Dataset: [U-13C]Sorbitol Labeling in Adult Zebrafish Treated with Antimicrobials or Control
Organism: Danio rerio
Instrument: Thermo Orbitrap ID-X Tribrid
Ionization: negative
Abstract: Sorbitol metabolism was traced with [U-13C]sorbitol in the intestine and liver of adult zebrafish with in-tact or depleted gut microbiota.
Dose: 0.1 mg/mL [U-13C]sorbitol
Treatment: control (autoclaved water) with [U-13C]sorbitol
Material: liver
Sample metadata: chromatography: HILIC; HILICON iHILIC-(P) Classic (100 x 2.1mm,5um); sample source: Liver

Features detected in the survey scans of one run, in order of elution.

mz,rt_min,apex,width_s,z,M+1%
243.011,15.32,2.9e3,5,-,-
120.038,15.34,1.5e4,4,-,-
99.007,15.34,5.5e3,4,-,-
78.959,15.36,3.7e4,8,-,-
125.900,15.36,3.2e4,6,-,-
115.040,15.38,3.3e3,8,-,-
120.038,15.39,1.6e4,2,-,-
256.949,15.40,2.7e3,6,-,-
174.969,15.41,2.9e3,5,-,-
174.952,15.42,1.7e4,4,-,-
112.999,15.42,9.0e3,60,-,-
82.041,15.44,2.9e3,4,-,-
131.036,15.44,2.7e3,11,-,-
174.968,15.47,2.9e3,6,-,-
120.038,15.48,1.3e4,2,-,-
78.959,15.49,3.4e4,3,-,-
125.900,15.49,2.9e4,8,-,-
174.952,15.49,1.7e4,5,-,-
125.900,15.51,3.8e4,7,-,-
113.000,15.52,2.8e3,2,-,-
120.038,15.53,1.7e4,8,-,-
130.060,15.53,2.6e3,18,-,-
174.965,15.61,7.9e3,4,-,-
174.949,15.61,5.2e3,8,-,-
78.959,15.62,3.6e4,5,-,-
174.952,15.64,2.2e4,5,-,-
96.970,15.65,2.7e4,166,-,-
75.009,15.65,6.8e3,8,-,-
248.975,15.66,4.1e3,14,-,-
111.020,15.66,2.7e3,7,-,-
147.030,15.66,2.6e3,9,-,-
125.900,15.67,4.1e4,4,-,-
174.952,15.67,1.5e4,6,-,-
116.934,15.67,1.1e4,57,-,-
88.041,15.70,3.1e3,4,-,-
78.959,15.71,4.8e4,12,-,-
87.009,15.71,3.9e3,6,-,-
121.032,15.72,3.5e3,4,-,-
201.027,15.73,4.9e3,13,-,-
76.970,15.73,3.3e3,9,-,-
155.002,15.75,9.1e4,50,-,-
174.952,15.75,1.6e4,5,-,-
521.983,15.76,6.3e3,10,1,13
442.017,15.76,3.6e3,10,1,28
114.936,15.77,4.0e4,52,-,-
78.959,15.78,5.5e4,14,-,-
125.900,15.78,4.4e4,8,-,-
115.040,15.79,6.1e3,86,-,-
180.031,15.79,2.7e3,5,-,-
68.996,15.80,4.6e4,43,-,-
256.961,15.80,5.8e3,5,-,-
256.902,15.80,5.7e3,56,-,-
118.993,15.81,1.2e4,77,-,-
88.041,15.81,3.6e3,6,-,-
106.041,15.81,2.6e3,5,-,-
111.020,15.82,2.9e3,7,-,-
121.031,15.83,5.2e3,12,-,-
173.423,15.83,3.0e3,28,-,-
99.007,15.84,6.3e3,6,-,-
119.032,15.84,3.0e3,4,-,-
175.024,15.84,2.8e3,9,-,-
78.958,15.85,5.0e3,4,-,-
289.010,15.86,7.3e3,8,-,-
402.995,15.86,6.7e3,8,1,17
579.027,15.87,3.6e4,9,1,15
174.966,15.87,3.6e3,6,-,-
256.949,15.87,3.1e3,11,-,-
151.043,15.90,4.0e3,22,-,-
147.029,15.91,3.7e3,5,-,-
125.900,15.95,3.7e4,4,-,-
78.959,15.95,3.4e4,5,-,-
570.849,15.95,4.8e3,279,-,-
141.019,15.96,9.6e3,4,-,-
99.007,15.96,5.4e3,2,-,-
156.950,15.96,3.7e3,19,-,-
156.951,15.96,2.8e3,4,-,-
118.993,15.97,1.3e4,21,-,-
121.031,15.97,6.3e3,11,-,-
120.038,15.98,1.9e4,19,-,-
122.024,15.99,3.5e3,25,-,-
116.072,16.01,7.9e3,5,-,-
174.952,16.03,1.4e4,3,-,-
120.038,16.04,1.6e4,4,-,-
106.041,16.04,2.9e3,5,-,-
141.020,16.05,9.7e3,38,-,-
78.959,16.06,3.0e4,4,-,-
256.903,16.06,3.9e3,5,-,-
147.030,16.07,3.5e3,35,-,-
174.968,16.07,3.1e3,4,-,-
88.040,16.08,6.9e3,126,-,-
119.032,16.10,3.7e3,4,-,-
116.035,16.10,3.3e3,7,-,-
173.423,16.10,3.0e3,19,-,-
88.041,16.12,3.7e3,7,-,-
99.008,16.12,3.5e3,4,-,-
125.900,16.14,3.8e4,11,-,-
174.951,16.14,6.1e3,7,-,-
174.969,16.15,3.4e3,6,-,-
135.045,16.15,3.4e3,10,-,-
78.959,16.16,2.7e4,3,-,-
